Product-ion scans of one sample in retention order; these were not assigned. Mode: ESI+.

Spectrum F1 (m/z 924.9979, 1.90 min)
|m/z (Th)|rel_int|
|---|---|
|922.0099|100|
|923.0120|47|
|789.9805|4|

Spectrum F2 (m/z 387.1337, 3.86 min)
|m/z (Th)|rel_int|
|---|---|
|213.0428|100|
|231.0546|93|
|195.0326|30|
|249.0657|29|
|214.0483|14|
|196.0362|8|
|232.0562|7|
|157.0177|6|
|387.1313|6|
|177.0233|4|
|250.0688|4|
|233.0561|3|

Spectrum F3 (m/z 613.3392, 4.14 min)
|m/z (Th)|rel_int|
|---|---|
|613.3412|100|
|303.0495|5|

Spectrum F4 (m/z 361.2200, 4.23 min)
|m/z (Th)|rel_int|
|---|---|
|361.2212|100|
|233.0681|6|
|174.0739|4|
|189.0449|4|
|359.1960|4|
|277.0933|3|
|197.0374|3|

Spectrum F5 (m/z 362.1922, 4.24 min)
|m/z (Th)|rel_int|
|---|---|
|362.1949|100|
|245.0716|47|
|227.0611|45|
|209.0500|32|
|301.0931|23|
|360.1880|19|
|174.9949|19|
|277.1005|17|

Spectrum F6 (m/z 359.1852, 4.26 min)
|m/z (Th)|rel_int|
|---|---|
|233.0700|100|
|196.0857|75|
|277.0942|75|
|144.0768|68|
|177.1123|66|
|337.1639|54|
|321.1143|51|
|189.0432|48|
|240.1061|48|
|216.1213|47|
|263.0389|47|

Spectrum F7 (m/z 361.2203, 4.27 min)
|m/z (Th)|rel_int|
|---|---|
|361.2203|100|
|359.2016|7|
|359.6866|3|
|196.0861|3|
|227.0602|3|
|240.1174|2|
|163.0240|2|
|183.0739|2|
|277.0985|2|

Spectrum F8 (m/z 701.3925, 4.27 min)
|m/z (Th)|rel_int|
|---|---|
|701.3930|100|

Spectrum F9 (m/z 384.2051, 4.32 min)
|m/z (Th)|rel_int|
|---|---|
|384.2043|100|
|382.2032|10|

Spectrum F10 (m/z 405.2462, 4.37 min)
|m/z (Th)|rel_int|
|---|---|
|405.2450|100|
|403.2330|10|

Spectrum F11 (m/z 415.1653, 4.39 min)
|m/z (Th)|rel_int|
|---|---|
|245.0699|100|
|227.0592|94|
|209.0487|37|
|263.0795|36|
|415.1635|20|
|246.0718|10|
|153.0240|7|
|171.0317|7|
|228.0622|7|
|247.0777|6|
|183.0320|6|
|264.0815|5|
|210.0546|5|
|191.0398|4|
|265.0859|4|

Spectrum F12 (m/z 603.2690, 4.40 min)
|m/z (Th)|rel_int|
|---|---|
|415.1646|100|
|245.0699|55|
|227.0593|41|
|263.0807|36|
|416.1680|20|
|228.0622|6|
|417.1689|5|
|246.0750|5|
|264.0825|4|
|209.0474|3|

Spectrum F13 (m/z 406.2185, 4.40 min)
|m/z (Th)|rel_int|
|---|---|
|406.2172|100|
|233.0671|10|
|403.7105|10|
|177.1128|10|

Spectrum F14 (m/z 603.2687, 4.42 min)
|m/z (Th)|rel_int|
|---|---|
|415.1642|100|
|245.0694|43|
|227.0583|39|
|263.0791|36|
|416.1694|18|
|228.0624|7|
|433.1775|6|
|246.0693|5|
|209.0484|4|
|264.0830|3|

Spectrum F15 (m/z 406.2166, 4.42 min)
|m/z (Th)|rel_int|
|---|---|
|405.2462|100|
|406.2450|32|

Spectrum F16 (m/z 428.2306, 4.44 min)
|m/z (Th)|rel_int|
|---|---|
|428.2305|100|
|425.7251|8|
|243.0330|7|
|425.2239|5|
|144.0759|4|
|177.1101|4|

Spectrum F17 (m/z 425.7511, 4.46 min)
|m/z (Th)|rel_int|
|---|---|
|177.1106|100|
|424.2374|85|
|403.2125|72|
|233.0685|63|
|133.0870|55|
|166.0883|49|
|144.0777|49|
|277.0992|44|
|196.0872|40|
|328.1618|37|
|202.1102|36|
|218.1018|33|
|321.1223|32|

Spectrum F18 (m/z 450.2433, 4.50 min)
|m/z (Th)|rel_int|
|---|---|
|450.2440|100|
|447.7397|5|
|133.0837|5|
|447.2289|4|

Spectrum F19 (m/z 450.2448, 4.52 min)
|m/z (Th)|rel_int|
|---|---|
|450.2439|100|
|177.1097|9|
|133.0851|8|
|447.7412|6|
|240.1112|5|
|448.2406|5|
|447.2315|4|
|305.1577|4|

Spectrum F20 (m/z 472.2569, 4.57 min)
|m/z (Th)|rel_int|
|---|---|
|472.2567|100|
|469.2464|11|
|177.1112|8|
|144.0743|5|
|469.7522|5|

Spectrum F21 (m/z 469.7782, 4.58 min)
|m/z (Th)|rel_int|
|---|---|
|177.1117|100|
|218.0953|79|
|133.0843|78|
|221.1384|56|
|144.0744|53|
|205.0892|52|
|447.7422|52|
|240.1145|49|
|262.1283|45|
|277.0955|45|

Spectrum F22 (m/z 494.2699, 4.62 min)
|m/z (Th)|rel_int|
|---|---|
|494.2698|100|
|491.7614|5|
|133.0849|4|
|277.0977|3|
|492.2651|3|
|177.1113|3|
|491.2643|3|
|144.0762|3|
|221.1356|2|

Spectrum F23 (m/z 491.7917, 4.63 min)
|m/z (Th)|rel_int|
|---|---|
|133.0860|100|
|177.1117|85|
|218.1029|46|
|144.0736|45|

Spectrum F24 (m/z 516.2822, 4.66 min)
|m/z (Th)|rel_int|
|---|---|
|516.2830|100|
|513.2725|6|
|133.0845|4|
|513.7800|4|
|177.1118|4|
|144.0776|4|
|166.0892|2|
|514.2715|2|

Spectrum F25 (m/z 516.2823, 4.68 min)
|m/z (Th)|rel_int|
|---|---|
|516.2821|100|
|513.2766|6|
|133.0866|5|
|177.1125|4|
|513.7700|4|
|144.0766|3|
|251.0822|2|

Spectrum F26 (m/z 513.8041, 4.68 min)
|m/z (Th)|rel_int|
|---|---|
|166.0883|100|
|177.1126|89|
|144.0740|57|
|133.0853|51|

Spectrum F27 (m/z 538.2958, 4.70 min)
|m/z (Th)|rel_int|
|---|---|
|538.2971|100|
|144.0763|6|
|535.7915|5|
|133.0835|4|
|177.1108|4|
|535.2940|3|
|221.1341|3|
|536.2827|3|
|166.0869|2|

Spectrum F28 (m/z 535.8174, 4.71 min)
|m/z (Th)|rel_int|
|---|---|
|133.0837|100|
|177.1117|79|
|166.0904|62|
|144.0756|56|
|233.0647|46|
|178.1166|36|
|513.2794|33|

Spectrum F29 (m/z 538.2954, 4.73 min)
|m/z (Th)|rel_int|
|---|---|
|538.2974|100|
|133.0862|11|
|536.3042|6|
|196.0856|6|
|144.0778|6|
|177.1120|6|
|535.7875|6|

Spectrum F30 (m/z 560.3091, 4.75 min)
|m/z (Th)|rel_int|
|---|---|
|560.3079|100|
|557.8080|4|
|177.1106|4|
|144.0756|4|
|557.2974|3|
|166.0908|3|
|133.0846|3|
|210.1163|2|

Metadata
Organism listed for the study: Homo sapiens
Instrument: maXis
Health: no asthma
Material: child mattress dust
Title: Mattress Dust
Tags: asthma
